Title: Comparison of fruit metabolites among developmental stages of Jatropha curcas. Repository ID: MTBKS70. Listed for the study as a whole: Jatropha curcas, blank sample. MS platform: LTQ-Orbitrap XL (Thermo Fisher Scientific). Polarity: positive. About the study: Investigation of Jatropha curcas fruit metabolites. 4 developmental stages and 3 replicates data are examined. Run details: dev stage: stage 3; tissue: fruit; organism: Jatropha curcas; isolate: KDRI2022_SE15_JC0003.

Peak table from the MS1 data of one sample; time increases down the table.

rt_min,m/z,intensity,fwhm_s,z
31.33,205.614,5.3e4,11,-
31.33,401.211,3.5e4,11,-
31.43,235.169,3.9e4,17,-
31.55,187.126,8.8e4,99,-
31.61,478.293,1.8e5,39,1
31.61,545.944,1.4e5,439,-
31.61,433.235,5.7e4,447,-
31.61,235.169,3.4e4,13,-
31.65,132.004,7.7e4,94,-
31.65,235.191,3.5e4,54,-
31.68,269.175,5.3e4,11,-
31.68,141.959,4.6e4,121,-
31.74,244.191,3.4e5,11,1
31.74,226.180,7.8e4,11,-
31.74,311.221,3.3e4,9,-
31.86,235.175,1.2e5,39,-
31.86,235.185,1.1e5,36,-
31.86,102.090,4.9e4,11,-
31.96,235.174,7.5e4,21,-
31.96,236.178,6.9e4,566,1
32.02,171.149,2.9e5,117,-
32.18,102.128,1.8e5,1014,-
32.18,235.168,3.3e4,39,-
32.21,411.951,3.7e4,11,-
32.21,378.044,3.5e4,39,-
32.40,821.406,3.5e4,114,-
32.40,151.035,3.1e4,77,-
32.43,104.107,1.0e5,84,-
32.55,556.941,3.1e4,60,-
32.61,235.192,3.0e4,47,-
32.74,541.949,4.5e4,15,-
32.77,819.916,3.9e4,13,-
32.80,127.039,4.2e4,140,-
32.83,235.168,3.8e4,17,-
32.89,191.164,1.3e5,17,1
32.93,214.180,8.1e4,22,-
32.99,158.003,3.6e5,98,-
32.99,112.087,7.8e4,531,-
32.99,663.291,4.1e4,81,1
33.05,466.293,7.8e4,61,-
